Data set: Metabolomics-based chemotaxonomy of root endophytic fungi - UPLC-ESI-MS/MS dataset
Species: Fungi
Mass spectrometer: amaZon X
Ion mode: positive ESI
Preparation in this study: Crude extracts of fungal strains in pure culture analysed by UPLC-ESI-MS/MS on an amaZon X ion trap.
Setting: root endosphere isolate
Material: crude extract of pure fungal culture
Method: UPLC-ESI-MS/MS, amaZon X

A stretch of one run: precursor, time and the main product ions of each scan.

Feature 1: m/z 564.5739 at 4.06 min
# m/z	Relative
548.334	1000
547.167	608
327.084	268
209.178	193
335.928	160
319.119	142
321.961	141
222.023	139
328.053	130
435.183	91
444.053	89
340.958	89
371.897	84
318.865	68

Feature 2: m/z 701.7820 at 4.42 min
# m/z	Relative
362.056	1000
683.348	759
475.259	710
588.226	704
684.384	632
588.474	511
667.504	493
475.005	475
477.115	372
379.989	343
693.838	319
228.928	311
589.485	303
343.959	297

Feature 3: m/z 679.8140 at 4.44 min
# m/z	Relative
661.472	1000
435.095	412
662.275	297
662.503	228
381.959	184
567.365	176
321.915	174
439.524	174
640.597	150
663.434	149
207.897	149
404.017	142
320.959	141
549.244	124

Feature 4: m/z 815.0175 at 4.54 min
# m/z	Relative
796.548	1000
701.440	975
797.602	908
588.358	537
475.191	485
702.420	465
362.063	339
683.452	287
457.054	265
493.251	255
458.142	251
476.255	239
570.198	236
589.333	214

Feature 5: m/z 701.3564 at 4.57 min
# m/z	Relative
681.904	1000
683.851	852
683.552	766
680.738	279
571.311	260
673.773	255
589.350	230
569.866	198
664.241	183
699.491	160
641.522	157
601.835	154
682.540	138
362.078	131

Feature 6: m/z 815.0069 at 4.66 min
# m/z	Relative
457.168	1000
701.399	940
655.304	602
753.428	599
657.366	493
650.116	484
588.231	445
363.147	423
561.866	413
606.276	403
794.459	391
812.457	390
476.210	362
743.897	358

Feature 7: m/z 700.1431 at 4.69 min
# m/z	Relative
680.210	1000
347.928	911
457.284	905
682.132	891
475.181	864
474.247	772
420.834	738
502.803	553
651.462	528
354.866	510
635.805	465
403.866	444
625.741	443
408.772	428

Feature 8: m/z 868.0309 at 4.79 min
# m/z	Relative
722.410	1000
720.456	720
866.474	569
723.368	391
721.452	376
412.172	258
414.164	232
850.503	139
413.141	82
576.326	75
851.573	75
720.635	65
396.147	59
415.209	57

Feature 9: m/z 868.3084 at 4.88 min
# m/z	Relative
722.416	1000
723.383	401
414.172	173
866.462	85
724.417	83
722.661	55
720.514	50
576.371	49
415.162	41
721.412	38
577.279	33
396.094	29
850.508	24
398.204	21

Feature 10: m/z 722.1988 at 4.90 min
# m/z	Relative
576.273	1000
414.150	536
577.284	383
574.324	283
415.222	125
720.518	103
720.309	95
576.580	94
412.205	86
704.347	83
575.343	62
394.231	61
412.000	51
702.162	44

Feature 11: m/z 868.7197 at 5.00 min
# m/z	Relative
722.412	1000
723.380	471
414.128	281
850.522	259
851.528	128
724.417	110
866.503	71
704.404	68
576.339	64
848.458	61
415.155	60
849.527	51
398.139	47
720.354	47

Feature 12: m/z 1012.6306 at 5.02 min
# m/z	Relative
868.503	1000
869.457	518
994.549	510
850.491	401
995.556	276
722.435	250
750.432	225
780.460	219
866.512	197
851.514	196
869.677	145
723.425	123
781.391	101
870.545	94

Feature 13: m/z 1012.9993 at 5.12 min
# m/z	Relative
994.571	1000
868.498	994
995.598	517
850.520	437
869.523	355
722.387	310
780.427	308
866.473	270
996.609	235
870.549	217
851.499	169
852.586	163
764.480	130
781.459	128

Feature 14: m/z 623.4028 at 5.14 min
# m/z	Relative
338.990	1000
542.022	948
511.262	880
403.022	864
606.021	630
280.775	599
327.875	580
567.179	568
413.024	550
603.366	545
395.022	507
605.054	407
372.928	380
478.021	379

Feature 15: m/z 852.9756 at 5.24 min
# m/z	Relative
706.466	1000
707.393	408
398.172	256
706.705	185
708.415	96
399.171	70
707.634	53
560.326	52
380.194	29

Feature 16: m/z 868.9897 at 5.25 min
# m/z	Relative
706.419	1000
722.424	893
398.153	510
723.404	365
707.452	352
399.136	186
708.429	124
724.338	83
560.268	81
722.797	48
380.139	47
724.555	35
850.567	32
850.308	29

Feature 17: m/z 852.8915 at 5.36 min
# m/z	Relative
706.422	1000
707.396	445
398.180	241
708.468	102
399.156	75
560.311	57
832.547	43
850.563	43
380.158	37
688.468	37
618.385	30
619.315	26
561.244	25
689.387	25

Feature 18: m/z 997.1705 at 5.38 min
# m/z	Relative
852.575	1000
834.520	720
764.468	469
853.563	463
978.577	459
706.453	306
835.541	249
979.571	236
734.469	234
765.469	193
707.431	150
854.518	132
850.613	131
735.466	126

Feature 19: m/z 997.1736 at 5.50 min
# m/z	Relative
852.553	1000
834.518	625
978.612	431
853.489	418
764.453	311
835.519	253
706.482	239
979.553	219
734.425	207
854.537	175
765.491	128
707.444	115
850.559	106
748.531	89

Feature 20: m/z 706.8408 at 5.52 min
# m/z	Relative
560.273	1000
561.268	469
398.116	377
560.483	188
380.100	166
399.198	119
562.169	108
687.305	88
687.052	56
659.994	51
674.335	48
381.196	47
704.333	45
409.064	36

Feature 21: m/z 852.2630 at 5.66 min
# m/z	Relative
706.450	1000
707.425	391
398.158	198
708.467	62
688.443	56
776.395	50
705.412	50
850.604	35
380.151	30
777.377	29
618.322	27
399.110	27
560.300	25
832.303	23

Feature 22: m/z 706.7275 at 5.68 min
# m/z	Relative
560.295	1000
561.359	369
398.102	302
581.159	214
615.025	174
688.248	173
399.222	158
689.366	140
660.094	133
425.850	107
670.804	106
598.179	102
667.834	101
421.897	99

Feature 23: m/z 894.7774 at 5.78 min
# m/z	Relative
614.160	1000
333.895	858
578.143	851
596.153	678
615.160	396
317.968	379
579.149	265
597.130	250
315.957	199
334.917	195
612.153	137
305.953	132
335.949	102
331.956	96

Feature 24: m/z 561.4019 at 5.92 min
# m/z	Relative
245.017	1000
280.992	893
199.006	748
263.004	534
227.015	292
185.039	234
280.186	169
217.057	121
163.023	114
183.025	114
281.771	107
246.049	95
263.895	88
157.026	79

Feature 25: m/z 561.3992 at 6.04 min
# m/z	Relative
245.012	1000
281.000	789
199.058	739
262.975	586
226.967	223
217.017	204
185.048	186
227.157	147
209.062	143
166.976	117
281.997	99
246.004	91
201.093	90
280.007	82

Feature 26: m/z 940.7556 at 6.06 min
# m/z	Relative
614.171	1000
660.130	879
894.335	625
892.331	296
615.166	187
893.368	176
661.118	173
612.185	162
317.941	157
596.188	116
660.483	113
613.231	111
658.231	107
333.909	104

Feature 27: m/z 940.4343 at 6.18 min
# m/z	Relative
614.166	1000
660.170	795
892.351	461
894.317	427
658.162	239
612.178	219
613.199	219
659.208	197
615.129	196
893.247	164
333.941	145
891.369	126
596.119	117
661.200	104

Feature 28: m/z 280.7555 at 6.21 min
# m/z	Relative
244.970	1000
263.042	590
199.066	320
245.948	189
263.866	187
183.116	141
163.166	130
227.012	122
217.022	116
149.054	98
209.016	73
145.022	46
130.958	43
158.801	43

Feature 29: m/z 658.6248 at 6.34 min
# m/z	Relative
612.090	1000
640.222	278
317.923	151
613.057	139
315.779	108
638.266	92
611.004	87
595.087	82
333.884	82
586.772	77
641.240	67
642.786	66
613.275	58
593.995	58

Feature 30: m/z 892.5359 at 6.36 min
# m/z	Relative
592.070	1000
315.890	891
612.107	885
594.073	833
610.094	814
333.894	658
614.147	562
317.918	480
593.178	468
611.089	425
613.072	301
576.008	271
596.148	216
631.957	196

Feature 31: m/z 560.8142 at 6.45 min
# m/z	Relative
279.012	1000
280.967	802
260.963	761
244.978	709
262.963	634
199.088	494
243.021	304
226.987	245
183.016	236
185.015	225
196.912	222
161.036	212
261.908	191
418.935	190

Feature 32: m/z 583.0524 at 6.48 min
# m/z	Relative
300.985	1000
302.961	977
304.042	363
302.001	197
563.143	87
566.162	82
347.388	80
545.077	78
349.773	78
534.053	70
497.151	60
305.002	53
319.920	51
289.870	50

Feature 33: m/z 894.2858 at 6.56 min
# m/z	Relative
614.103	1000
612.195	178
596.115	153
613.217	74
333.897	49
317.947	49
614.463	47
315.876	42
578.058	32
614.982	22

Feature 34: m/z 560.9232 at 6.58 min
# m/z	Relative
245.042	1000
199.045	773
280.983	658
227.031	283
216.990	267
262.797	174
185.008	135
263.038	125
209.145	90
171.071	86
189.085	76
173.045	64
334.959	57
260.707	56

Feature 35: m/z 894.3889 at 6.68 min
# m/z	Relative
614.130	1000
612.114	559
568.182	335
613.166	258
743.034	245
586.246	202
596.051	193
823.086	175
317.899	163
832.325	152
333.872	135
883.716	121
613.666	117
333.084	114

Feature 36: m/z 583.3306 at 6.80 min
# m/z	Relative
303.021	1000
563.139	753
544.929	405
465.991	286
300.995	261
304.026	226
553.928	201
566.240	197
535.834	195
319.116	156
489.772	153
552.084	138
547.897	133
531.086	131

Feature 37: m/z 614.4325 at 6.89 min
# m/z	Relative
596.134	1000
315.907	479
597.217	402
317.927	285
333.930	208
334.868	109
578.069	97
579.209	81
339.825	80
335.975	75
567.898	75
317.151	67
580.022	64
557.990	61

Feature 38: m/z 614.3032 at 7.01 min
# m/z	Relative
388.031	1000
385.938	970
386.883	512
596.313	458
404.866	370
595.910	363
578.085	290
479.840	259
229.866	196
459.053	195
362.084	189
287.928	175
594.152	167
568.117	156

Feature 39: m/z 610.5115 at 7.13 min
# m/z	Relative
386.018	1000
592.139	748
593.120	188
386.993	184
574.105	154
479.022	99
300.897	95
594.171	88
368.865	86
591.884	79
440.057	77
492.115	76
471.527	69
224.866	55

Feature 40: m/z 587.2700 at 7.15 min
# m/z	Relative
569.166	1000
568.165	427
567.182	328
570.113	288
363.139	283
570.308	224
519.991	220
543.991	213
344.934	197
385.928	135
418.243	129
569.934	123
407.003	119
266.991	113

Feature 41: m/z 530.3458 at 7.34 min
# m/z	Relative
512.126	1000
465.050	327
494.117	225
513.103	219
496.037	205
456.038	114
408.014	107
430.039	105
478.094	88
466.087	85
437.990	82
497.137	81
393.941	72
364.041	72

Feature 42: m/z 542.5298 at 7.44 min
# m/z	Relative
524.110	1000
525.055	477
424.114	183
440.014	154
425.959	123
526.119	109
197.053	99
457.047	86
398.053	85
260.917	84
509.150	75
468.022	73
458.996	67
386.020	58

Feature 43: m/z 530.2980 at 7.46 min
# m/z	Relative
512.166	1000
494.984	175
470.022	171
464.115	149
513.016	143
341.991	133
505.212	133
429.928	130
290.959	127
221.023	125
428.244	125
247.001	124
185.991	123
319.959	122

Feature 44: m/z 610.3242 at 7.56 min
# m/z	Relative
592.185	1000
278.897	254
440.007	219
552.195	189
535.147	189
593.262	135
464.240	134
403.709	131
551.928	123
573.963	119
385.983	112
440.992	109
593.044	106
562.179	104

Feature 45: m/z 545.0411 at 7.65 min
# m/z	Relative
527.020	1000
332.875	678
302.980	542
499.056	499
500.045	437
466.835	390
507.196	283
432.086	275
525.099	266
444.336	256
516.084	247
498.842	234
431.056	230
227.116	182

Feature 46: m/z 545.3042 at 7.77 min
# m/z	Relative
332.917	1000
515.101	519
526.985	443
525.176	428
207.053	377
333.898	225
499.158	175
389.075	160
525.985	160
508.992	148
376.027	142
527.281	141
302.990	133
286.969	131

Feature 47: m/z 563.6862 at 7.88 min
# m/z	Relative
545.081	1000
546.079	265
503.017	115
545.464	84
432.959	75
239.897	64
451.990	63
516.992	58
516.025	50
335.952	48
360.835	46
504.054	45
544.051	41
337.929	40

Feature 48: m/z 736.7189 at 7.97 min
# m/z	Relative
718.291	1000
719.291	450
464.066	186
720.327	176
436.923	163
652.122	92
482.089	76
458.397	66
636.292	64
650.015	64
717.011	57
649.085	55
242.928	51
653.365	49

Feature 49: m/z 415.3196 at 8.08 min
# m/z	Relative
119.064	1000
294.895	208
133.050	192
276.946	123
397.033	118
246.875	78
120.073	71
126.999	63
258.902	61
144.978	43
278.977	32
117.040	32

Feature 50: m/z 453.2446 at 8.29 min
# m/z	Relative
355.044	1000
186.996	982
188.022	435
212.043	388
355.985	299
225.022	298
434.678	220
214.079	218
226.104	171
209.053	139
239.865	122
368.084	120
253.930	109
281.116	104

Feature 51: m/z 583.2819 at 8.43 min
# m/z	Relative
566.116	1000
316.882	896
565.338	568
320.892	496
526.928	442
374.888	427
334.867	337
499.022	334
522.054	305
413.031	267
545.804	251
437.928	250
482.961	225
462.741	223

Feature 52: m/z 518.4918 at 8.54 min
# m/z	Relative
500.147	1000
184.001	631
501.130	205
498.045	74
274.991	73
404.084	60
184.933	55
443.335	42
457.679	40
472.853	40
501.334	36
439.054	30
500.772	26
453.053	25

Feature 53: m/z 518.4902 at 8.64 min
# m/z	Relative
500.191	1000
183.970	481
330.991	280
469.901	240
426.053	201
463.866	169
369.054	161
461.115	153
456.147	139
338.991	136
242.990	118
498.960	82
335.304	74
313.929	71

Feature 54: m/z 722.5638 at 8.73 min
# m/z	Relative
510.159	1000
511.146	324
704.357	313
638.279	218
705.276	193
424.045	109
702.195	94
520.198	87
512.109	79
397.156	78
410.123	71
552.172	65
662.054	64
620.316	57

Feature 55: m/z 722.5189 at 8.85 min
# m/z	Relative
510.166	1000
704.297	489
511.114	371
638.251	356
705.309	278
620.180	182
702.352	121
703.217	111
678.271	94
659.387	88
638.439	85
508.136	80
512.097	73
618.428	73

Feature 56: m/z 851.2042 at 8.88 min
# m/z	Relative
436.973	1000
707.340	351
650.085	202
831.150	185
462.462	184
829.528	176
706.395	170
803.924	161
703.120	158
585.900	155
580.022	151
814.192	145
625.210	144
732.303	143

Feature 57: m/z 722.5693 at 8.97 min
# m/z	Relative
510.091	1000
704.327	879
705.302	455
703.392	377
511.107	360
474.965	283
552.235	277
638.251	237
326.022	180
639.217	172
534.243	154
636.227	141
620.339	141
346.244	136

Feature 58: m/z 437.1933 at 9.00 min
# m/z	Relative
419.991	1000
302.803	537
349.084	485
352.991	413
400.115	326
263.053	268
394.991	239
258.958	200
273.082	192
310.955	69

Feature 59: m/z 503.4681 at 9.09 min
# m/z	Relative
485.068	1000
467.068	559
418.999	469
468.092	234
486.049	219
382.970	197
401.025	135
449.059	122
486.200	91
420.013	86
329.050	61
385.069	39
386.043	38
364.986	38

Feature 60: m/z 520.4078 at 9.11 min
# m/z	Relative
502.202	1000
183.951	970
503.228	474
500.179	133
184.921	109
263.054	107
500.959	93
338.022	88
188.990	76
275.147	64
504.211	59
456.085	47
460.991	35
475.272	32
